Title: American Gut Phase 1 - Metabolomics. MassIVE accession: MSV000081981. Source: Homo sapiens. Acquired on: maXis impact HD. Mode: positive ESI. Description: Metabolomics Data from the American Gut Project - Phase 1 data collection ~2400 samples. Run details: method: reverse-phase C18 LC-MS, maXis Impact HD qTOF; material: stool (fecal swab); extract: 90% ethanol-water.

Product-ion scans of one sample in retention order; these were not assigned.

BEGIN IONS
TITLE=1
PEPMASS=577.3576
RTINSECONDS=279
132.074 5
171.007 5
177.109 4
186.046 4
295.218 4
301.126 4
305.187 6
316.195 4
324.194 4
331.225 4
353.724 4
376.163 4
400.697 5
418.745 5
442.683 6
444.241 4
455.209 6
463.218 5
496.698 5
505.335 40
506.335 10
507.345 5
525.300 5
566.298 4
572.172 4
575.347 6
575.377 6
577.356 100
END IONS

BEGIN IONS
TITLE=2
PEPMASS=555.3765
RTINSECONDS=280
89.057 12
107.081 10
117.089 29
131.069 100
132.073 30
136.932 13
141.073 12
176.136 16
189.114 31
199.120 11
202.114 11
213.150 11
233.174 10
267.029 11
271.125 10
273.835 10
294.119 11
296.123 11
305.199 11
314.140 11
395.151 10
459.352 11
460.218 13
492.312 11
536.979 10
541.395 29
553.252 11
553.325 16
END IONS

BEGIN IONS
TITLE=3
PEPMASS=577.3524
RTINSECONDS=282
95.087 3
155.010 3
168.111 6
175.120 4
180.107 3
183.825 4
222.142 3
241.185 3
247.175 3
257.208 3
257.231 3
264.204 3
314.681 4
369.205 3
372.248 4
390.208 3
400.205 3
434.064 3
451.141 3
505.256 4
505.337 42
506.342 9
507.330 5
519.336 3
534.331 3
542.271 3
567.733 3
577.356 100
END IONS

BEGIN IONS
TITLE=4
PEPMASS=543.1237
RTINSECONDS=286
95.083 6
117.089 5
118.084 6
146.093 7
175.132 4
271.199 4
305.171 5
321.164 4
323.246 3
344.156 4
344.194 4
347.077 3
348.195 4
353.224 3
392.091 3
422.095 5
423.097 7
426.101 9
452.108 8
468.112 4
482.110 8
484.110 4
510.782 3
540.107 4
541.125 100
541.299 6
541.338 5
543.132 41
END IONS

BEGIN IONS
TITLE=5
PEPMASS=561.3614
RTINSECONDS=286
84.040 5
109.095 6
111.044 5
113.098 7
177.112 11
205.078 6
231.095 6
255.150 8
295.904 6
296.994 5
301.140 5
320.130 5
337.154 7
430.080 5
442.245 6
461.202 5
475.133 5
499.269 8
502.250 6
509.036 7
516.072 6
518.509 6
529.363 6
545.320 15
554.114 7
559.310 6
559.635 11
561.360 100
END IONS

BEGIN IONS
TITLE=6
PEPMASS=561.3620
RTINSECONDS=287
111.044 4
121.095 6
151.119 4
177.119 5
199.089 4
208.988 6
300.053 5
364.682 7
385.216 6
403.230 5
406.207 5
420.245 6
423.370 5
448.158 5
468.201 6
471.396 4
478.700 5
479.170 5
515.101 5
536.965 5
542.323 4
545.313 7
545.754 4
550.383 5
558.317 5
558.375 5
559.367 9
561.362 100
END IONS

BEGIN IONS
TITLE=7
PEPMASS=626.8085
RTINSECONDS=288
126.091 15
133.087 16
147.098 12
177.110 16
180.105 22
229.922 15
287.947 18
299.258 84
300.264 24
331.059 13
331.960 14
345.139 24
345.181 85
346.135 12
346.187 17
428.100 12
466.231 19
470.267 55
532.146 21
532.183 33
533.177 13
534.166 14
541.003 15
591.323 17
595.349 100
596.346 17
623.028 86
624.028 85
END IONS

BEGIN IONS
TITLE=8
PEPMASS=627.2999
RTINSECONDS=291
89.061 15
135.086 12
166.085 11
213.136 16
239.151 13
285.160 17
290.925 11
299.256 84
300.261 24
345.182 57
346.182 24
349.186 13
407.093 13
409.090 17
425.105 15
430.113 11
466.228 13
470.264 35
532.178 39
534.182 17
535.174 11
591.331 21
595.348 100
596.342 39
597.359 14
624.032 80
625.042 13
625.270 13
END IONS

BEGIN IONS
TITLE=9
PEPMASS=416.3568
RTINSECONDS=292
104.044 1
147.115 4
157.102 2
159.115 5
161.131 5
163.107 1
168.094 1
201.133 2
213.163 3
223.979 1
253.197 1
255.207 3
256.215 2
271.202 2
272.212 2
273.222 7
301.156 1
348.652 1
396.301 1
396.330 2
398.345 2
399.364 2
402.238 1
413.323 1
414.155 2
414.257 2
414.336 41
416.354 100
END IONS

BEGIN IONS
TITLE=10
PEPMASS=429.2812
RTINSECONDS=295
89.058 5
114.081 5
128.067 5
140.105 5
145.046 5
149.098 5
155.031 9
171.116 5
175.113 8
192.137 7
206.017 6
247.143 5
271.203 12
272.208 9
367.278 5
373.097 7
381.124 8
390.127 5
397.272 5
403.136 5
404.146 7
411.341 5
412.316 6
413.267 5
413.340 5
427.215 8
427.279 7
429.284 100
END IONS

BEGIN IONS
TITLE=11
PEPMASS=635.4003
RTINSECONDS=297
97.064 3
113.063 3
133.092 6
175.102 3
177.111 5
184.117 3
221.141 3
237.224 3
264.073 3
269.190 4
311.261 14
318.220 3
321.153 3
332.220 3
335.166 4
337.317 3
478.297 3
490.761 4
500.220 3
505.338 5
534.166 3
541.131 3
553.820 3
563.378 31
564.386 12
565.388 3
632.438 3
635.400 100
END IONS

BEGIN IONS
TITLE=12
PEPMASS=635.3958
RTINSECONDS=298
87.043 3
90.062 3
135.085 4
135.115 5
175.111 3
175.144 3
209.081 4
257.077 3
270.866 4
287.833 4
291.016 4
305.320 3
311.256 9
322.163 3
331.200 3
340.168 3
363.161 3
400.244 3
420.515 4
465.251 5
478.215 4
563.373 54
564.325 3
564.385 7
565.378 5
568.161 3
594.384 3
635.400 100
END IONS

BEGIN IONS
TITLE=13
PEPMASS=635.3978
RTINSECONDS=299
85.067 5
89.054 5
115.077 4
131.067 5
149.060 4
187.108 4
210.111 3
242.145 4
245.143 3
256.128 3
257.161 3
301.166 3
311.264 8
321.153 4
322.149 3
339.100 3
339.234 3
391.262 4
441.695 4
555.235 4
562.189 4
563.376 32
564.377 8
616.182 4
621.265 4
631.080 3
633.345 7
635.401 100
END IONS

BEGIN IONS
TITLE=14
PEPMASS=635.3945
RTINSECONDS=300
113.054 7
127.028 6
133.086 7
147.098 6
157.025 11
175.118 7
210.189 7
301.184 6
311.254 8
313.165 9
313.269 8
321.172 6
322.134 6
337.168 6
405.212 7
438.128 6
476.287 6
553.379 6
556.485 6
563.379 43
564.374 12
565.382 9
576.298 7
577.214 6
612.342 6
633.318 29
633.868 7
635.393 100
END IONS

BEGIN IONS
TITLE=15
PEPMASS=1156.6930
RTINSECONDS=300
116.077 14
149.131 12
184.168 12
212.163 19
214.080 25
240.094 14
274.145 12
327.140 13
339.161 11
343.132 23
356.228 19
367.158 11
408.231 12
415.253 17
425.251 20
426.244 11
443.254 25
488.273 27
524.286 14
538.330 18
539.327 27
557.331 18
601.353 29
669.415 13
825.474 14
926.517 11
945.530 27
1156.698 100
END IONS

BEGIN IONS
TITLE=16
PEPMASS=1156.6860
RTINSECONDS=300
212.164 13
256.132 21
300.198 14
324.183 15
327.169 14
338.214 22
343.129 15
401.233 12
405.240 21
425.239 19
488.268 12
523.300 13
538.329 26
539.332 30
556.321 23
644.970 15
669.414 23
670.409 13
720.311 16
724.100 14
752.431 12
800.225 12
801.477 15
860.521 17
945.537 18
1099.064 13
1138.673 15
1156.686 100
END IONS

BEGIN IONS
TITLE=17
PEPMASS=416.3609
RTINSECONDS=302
161.133 13
255.212 6
271.206 8
273.219 5
396.328 6
397.319 2
398.338 4
414.337 100
END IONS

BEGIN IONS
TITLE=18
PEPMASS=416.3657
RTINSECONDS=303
123.080 2
135.081 2
147.119 5
149.132 2
159.123 2
161.132 20
162.133 2
177.125 3
255.215 4
271.205 11
272.213 5
273.227 4
369.179 3
396.327 12
397.323 5
398.341 4
414.337 100
END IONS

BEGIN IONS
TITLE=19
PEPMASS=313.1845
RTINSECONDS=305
85.065 10
87.053 7
89.045 9
91.052 35
95.083 10
99.040 17
109.104 7
119.088 11
127.111 9
131.053 8
135.115 9
163.049 7
169.125 6
185.026 10
215.080 11
249.221 7
253.181 8
259.218 7
265.193 7
267.115 9
268.098 9
275.197 7
277.216 8
288.182 10
295.232 9
296.337 7
311.250 10
313.185 100
END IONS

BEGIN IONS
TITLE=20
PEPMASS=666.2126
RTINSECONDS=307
100.905 8
103.042 11
115.081 10
177.107 12
332.158 9
332.273 8
335.160 9
339.289 24
357.148 69
482.102 12
514.134 10
525.130 12
542.133 13
547.135 8
552.266 9
560.148 12
573.155 9
576.150 10
577.168 8
583.313 9
604.195 10
620.190 9
648.203 65
649.198 19
650.204 44
663.379 9
664.363 11
666.212 100
END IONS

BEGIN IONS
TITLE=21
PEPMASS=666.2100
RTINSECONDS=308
133.084 5
189.163 3
190.112 3
241.156 4
295.694 5
335.164 7
336.167 5
339.289 9
345.188 5
357.147 49
358.156 4
375.159 3
437.211 3
456.124 4
466.114 5
471.119 6
513.130 5
563.151 3
574.172 3
575.184 5
619.160 6
620.139 3
647.321 3
648.198 29
649.210 12
650.204 18
651.212 4
666.212 100
END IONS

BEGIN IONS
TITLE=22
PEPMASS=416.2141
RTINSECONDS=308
114.090 2
119.084 100
120.087 9
133.064 3
135.080 16
161.133 6
271.206 7
396.326 4
414.337 80
416.212 5
END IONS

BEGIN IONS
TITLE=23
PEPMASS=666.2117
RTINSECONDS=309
81.070 4
155.089 5
173.995 5
254.256 5
318.063 5
321.153 8
335.089 9
335.163 6
339.294 10
357.148 44
358.151 6
454.113 12
456.118 7
476.146 5
513.134 9
529.160 5
542.136 5
575.180 10
577.170 5
623.205 5
647.317 4
648.196 50
649.211 15
650.202 33
651.208 6
663.443 8
664.357 5
666.206 100
END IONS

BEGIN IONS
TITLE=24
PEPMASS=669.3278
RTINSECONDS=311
131.072 20
139.144 7
155.089 7
158.059 8
163.152 9
186.132 8
233.153 7
237.151 11
267.149 8
305.216 8
339.275 11
339.298 11
340.291 17
357.146 100
358.151 29
359.149 10
465.173 7
484.914 8
489.295 10
489.337 12
571.334 12
601.735 9
648.205 8
649.201 8
650.223 11
650.623 7
666.211 16
667.245 9
END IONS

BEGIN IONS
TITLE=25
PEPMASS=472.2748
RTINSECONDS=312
81.068 5
97.101 3
98.983 5
149.095 3
155.009 10
173.019 4
205.160 4
207.217 4
218.175 4
222.972 9
225.223 4
243.241 4
271.202 4
294.224 4
299.259 100
300.263 17
351.129 7
352.137 4
369.134 9
387.152 10
405.159 28
420.324 4
423.169 13
425.338 4
428.181 18
429.174 4
435.252 10
436.250 5
END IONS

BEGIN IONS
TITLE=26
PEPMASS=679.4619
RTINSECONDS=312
136.075 4
142.076 5
173.081 4
177.112 8
188.108 4
259.174 4
279.822 5
299.151 4
301.177 5
324.260 4
351.881 4
357.154 6
369.140 5
485.261 5
494.565 4
517.296 4
523.242 4
536.245 7
546.289 4
561.768 5
582.020 4
604.836 4
615.345 4
662.471 4
665.469 4
677.290 5
677.436 6
679.459 100
END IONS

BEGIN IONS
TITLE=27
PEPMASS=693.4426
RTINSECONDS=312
122.068 8
131.070 8
185.187 9
193.208 10
225.011 9
255.193 11
265.164 9
307.185 8
315.164 10
344.061 9
357.149 11
358.148 9
400.247 12
437.299 10
439.234 9
580.337 9
586.958 9
621.420 53
622.412 25
623.431 9
665.797 9
672.756 10
685.026 8
685.317 9
689.769 12
691.292 28
691.402 9
693.439 100
END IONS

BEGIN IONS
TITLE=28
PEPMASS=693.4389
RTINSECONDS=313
133.083 5
136.014 4
159.072 3
169.101 4
183.010 3
185.191 3
205.054 4
233.186 5
254.056 4
283.149 3
301.215 6
341.304 3
345.146 3
357.148 15
357.219 3
369.136 4
522.178 5
548.671 5
570.241 3
577.272 3
594.384 3
601.639 3
611.376 5
621.416 27
622.418 11
647.296 3
691.303 11
693.443 100
END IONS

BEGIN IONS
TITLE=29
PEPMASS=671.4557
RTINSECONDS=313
80.066 5
98.985 4
102.067 5
104.080 4
117.090 13
125.091 5
131.070 28
135.085 7
189.109 6
247.155 7
262.134 5
270.171 4
271.208 6
305.200 8
323.208 4
343.157 4
357.147 100
358.155 15
359.135 10
375.163 5
375.200 4
489.340 6
500.773 4
568.314 4
577.187 6
589.372 4
648.018 5
669.305 7
END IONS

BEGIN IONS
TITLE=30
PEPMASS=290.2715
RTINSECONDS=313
86.059 4
118.090 7
122.079 4
151.152 3
169.156 2
173.003 3
242.254 10
243.257 10
264.930 4
273.266 4
290.270 100
END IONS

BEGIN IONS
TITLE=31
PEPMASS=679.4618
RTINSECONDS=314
118.091 2
145.099 1
147.118 1
157.076 2
172.030 2
175.112 1
177.110 1
178.121 1
232.129 1
317.688 1
344.141 1
369.145 2
371.168 2
397.259 2
405.132 2
405.192 1
479.242 1
498.894 1
515.120 1
541.332 1
547.293 2
559.313 1
635.172 2
637.299 2
659.482 1
677.287 2
677.437 2
679.459 100
END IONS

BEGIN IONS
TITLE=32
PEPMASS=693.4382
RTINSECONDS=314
87.045 5
107.090 3
131.075 3
145.053 3
161.067 3
185.133 3
187.110 4
197.025 3
218.111 3
251.145 3
273.244 3
314.201 3
357.088 5
357.149 20
358.153 7
373.215 3
387.118 3
511.382 3
538.316 3
595.343 3
621.416 31
622.428 9
623.427 5
647.313 3
661.005 3
674.834 3
691.309 11
693.441 100
END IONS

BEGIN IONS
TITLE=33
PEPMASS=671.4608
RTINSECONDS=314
103.076 12
117.091 21
131.070 65
132.074 7
152.125 7
172.113 7
175.132 17
176.134 6
177.131 5
189.108 6
213.965 5
221.140 5
227.062 5
233.175 5
247.151 12
266.160 5
309.223 6
310.231 5
344.154 6
357.095 6
357.146 100
358.151 18
359.024 7
497.314 6
571.343 7
583.842 6
657.486 5
669.312 13
END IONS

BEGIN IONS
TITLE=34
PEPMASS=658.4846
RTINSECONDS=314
117.090 100
119.088 5
133.103 6
135.098 6
160.136 5
175.134 31
175.975 5
177.115 7
188.095 5
219.131 7
233.175 15
234.177 6
277.003 7
285.180 5
291.093 5
291.221 15
311.129 5
339.742 6
349.264 5
357.150 8
367.266 6
381.292 5
430.296 5
483.349 5
512.287 5
532.290 8
629.860 5
655.275 5
END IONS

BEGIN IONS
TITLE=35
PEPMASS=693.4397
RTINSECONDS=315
107.068 5
131.070 8
169.131 5
209.108 5
228.125 5
254.138 5
256.030 5
261.827 5
275.167 7
297.187 6
310.191 5
311.207 5
312.249 5
355.129 5
357.148 17
358.145 7
367.188 6
470.712 5
563.381 5
565.266 5
621.418 64
622.419 25
629.727 5
686.631 6
691.225 5
691.312 13
691.351 15
693.439 100
END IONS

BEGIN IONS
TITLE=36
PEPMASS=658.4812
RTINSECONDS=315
100.089 12
109.102 11
115.074 11
117.089 100
118.099 21
133.088 11
134.088 11
175.098 14
175.131 100
176.135 13
198.035 10
233.175 92
285.137 15
291.219 65
303.177 17
305.155 11
325.019 10
348.224 10
349.258 19
401.288 11
407.302 20
408.309 11
465.325 11
495.762 13
531.314 11
590.720 11
592.356 20
635.255 11
END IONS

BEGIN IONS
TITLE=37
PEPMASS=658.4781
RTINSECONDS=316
95.046 9
115.074 22
117.089 95
118.093 10
125.092 9
159.135 13
171.114 11
173.047 10
175.134 100
176.134 14
177.112 20
186.222 12
208.062 10
233.176 65
291.207 24
297.175 10
309.249 13
322.198 9
349.254 24
453.164 9
478.336 9
484.356 23
629.855 9
635.269 10
642.949 9
655.346 11
655.702 12
658.470 15
END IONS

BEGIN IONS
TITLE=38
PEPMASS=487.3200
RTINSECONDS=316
123.078 5
133.091 5
151.110 3
157.062 3
159.115 4
176.964 3
231.178 4
259.008 4
312.264 13
313.262 5
323.024 4
377.254 5
379.194 4
401.163 7
405.167 7
405.328 4
419.185 4
426.146 7
437.189 7
442.191 9
444.146 9
445.277 4
467.314 6
469.259 4
469.339 4
483.110 4
484.364 4
487.322 100
END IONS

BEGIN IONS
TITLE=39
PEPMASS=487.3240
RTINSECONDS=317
125.092 5
173.073 5
183.978 5
203.176 9
233.185 7
251.211 6
295.228 5
313.271 10
350.287 7
362.794 5
365.143 7
383.166 5
384.172 7
406.152 6
417.161 6
419.170 11
424.178 12
426.140 14
440.176 6
442.146 5
442.194 6
444.147 6
451.310 5
465.209 6
468.302 6
469.327 5
485.316 11
487.322 100
END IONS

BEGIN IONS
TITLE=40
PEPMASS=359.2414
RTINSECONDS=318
127.075 4
133.073 9
140.108 3
171.115 4
177.169 8
179.108 3
181.114 3
189.124 3
206.100 4
216.159 5
229.071 5
259.139 4
284.084 3
297.856 4
304.272 3
310.193 5
314.153 4
321.216 4
324.188 5
333.208 5
338.178 4
339.256 3
339.819 4
340.230 4
343.217 4
357.147 66
357.258 5
359.243 100
END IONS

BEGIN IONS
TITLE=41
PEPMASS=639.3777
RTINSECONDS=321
87.041 20
91.052 35
99.079 10
103.034 10
173.023 13
173.117 11
194.109 10
259.099 11
291.196 11
295.171 17
313.184 46
313.273 18
314.184 12
319.268 10
325.261 25
327.197 100
328.198 13
331.190 44
332.197 30
345.211 60
346.208 18
349.167 13
389.191 10
475.202 10
507.305 12
618.910 12
623.398 11
631.884 14
END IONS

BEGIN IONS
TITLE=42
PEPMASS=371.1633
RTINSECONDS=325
113.059 7
155.144 6
158.074 6
165.090 6
181.120 5
185.157 7
211.201 7
224.129 7
225.158 4
263.155 8
301.254 7
311.166 6
326.981 5
327.185 4
328.204 8
330.197 5
335.197 6
337.215 5
345.213 12
346.206 5
347.205 11
352.249 5
353.234 7
355.160 6
364.220 5
369.128 7
369.210 4
371.164 100
END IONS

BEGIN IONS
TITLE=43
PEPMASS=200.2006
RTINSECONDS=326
110.107 9
125.133 11
158.193 15
200.198 100
END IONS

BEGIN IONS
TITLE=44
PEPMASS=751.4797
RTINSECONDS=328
87.046 9
105.068 9
119.084 10
131.068 12
166.804 14
219.063 9
239.152 13
269.174 11
332.191 9
387.780 10
413.224 10
437.303 9
459.281 9
459.362 9
471.302 10
490.706 10
512.194 10
648.063 12
679.454 43
680.459 14
681.452 15
691.359 12
703.441 9
708.368 9
748.219 9
748.548 11
748.953 13
751.480 100
END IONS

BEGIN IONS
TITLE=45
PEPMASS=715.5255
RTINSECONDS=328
117.090 100
123.080 16
159.071 11
174.136 11
175.131 57
177.123 11
197.099 10
233.174 43
265.177 10
309.187 13
349.259 16
353.189 10
371.166 48
372.165 17
388.010 11
389.173 11
399.029 11
401.240 13
407.300 12
465.212 10
513.709 12
517.300 10
523.385 11
604.819 12
712.425 17
713.410 12
713.910 12
715.531 12
END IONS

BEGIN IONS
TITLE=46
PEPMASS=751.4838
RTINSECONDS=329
89.053 4
103.071 4
131.065 4
155.022 5
197.052 4
222.142 4
270.797 4
273.167 4
288.173 4
299.260 5
315.206 4
425.175 4
463.245 4
516.344 4
553.284 4
573.318 4
633.327 7
679.462 41
680.465 9
681.479 11
699.452 4
709.337 4
713.318 4
714.362 4
747.449 8
748.525 5
749.470 7
751.482 100
END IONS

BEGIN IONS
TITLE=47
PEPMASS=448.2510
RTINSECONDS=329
121.063 10
146.023 11
158.113 11
167.101 10
174.027 9
213.087 12
225.112 12
240.976 18
258.996 12
259.997 12
295.014 9
333.287 9
365.144 15
366.155 11
383.151 16
388.227 15
401.168 27
404.175 11
405.176 29
419.178 43
420.187 14
420.284 9
422.180 10
437.182 29
442.195 14
445.314 14
446.079 11
448.250 100
END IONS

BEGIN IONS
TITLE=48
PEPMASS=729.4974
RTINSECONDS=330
103.074 9
117.089 32
118.081 8
121.063 10
131.069 100
132.074 11
141.094 8
144.075 8
175.134 17
176.137 13
189.113 33
233.176 15
247.152 13
291.217 11
301.869 8
305.188 8
330.203 9
356.287 10
363.236 11
371.167 12
403.181 8
437.180 16
553.559 9
554.551 10
581.356 9
611.325 12
715.524 12
727.367 11
END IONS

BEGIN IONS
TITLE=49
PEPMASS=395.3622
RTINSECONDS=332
84.078 5
95.084 7
109.099 6
121.105 6
136.114 8
149.024 6
162.117 5
170.196 7
183.120 6
197.201 24
199.036 7
207.117 4
227.088 4
305.174 7
307.271 8
318.246 6
329.156 6
338.946 8
371.225 5
375.195 5
377.353 20
378.356 17
380.336 5
393.156 5
393.201 4
395.359 100
END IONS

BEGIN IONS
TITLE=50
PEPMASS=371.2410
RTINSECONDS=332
91.055 1
93.065 1
113.130 1
117.065 2
131.082 1
135.115 1
147.079 5
147.118 1
161.100 1
173.096 1
174.131 2
179.140 1
181.096 1
187.105 1
200.154 1
213.056 1
262.200 1
265.175 1
281.256 1
291.993 2
328.203 2
334.229 1
335.241 2
346.212 2
347.230 2
358.749 2
369.243 6
371.242 100
END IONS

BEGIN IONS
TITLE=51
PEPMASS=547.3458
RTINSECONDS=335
85.100 1
121.098 1
139.115 1
146.084 1
173.131 1
175.147 1
184.071 1
199.169 2
201.174 1
223.068 1
227.197 1
276.096 1
286.172 1
289.211 1
291.181 1
316.700 1
420.281 1
435.211 1
483.213 1
483.560 1
529.320 1
535.667 1
537.844 1
540.816 1
544.327 1
544.408 1
545.369 16
547.346 100
END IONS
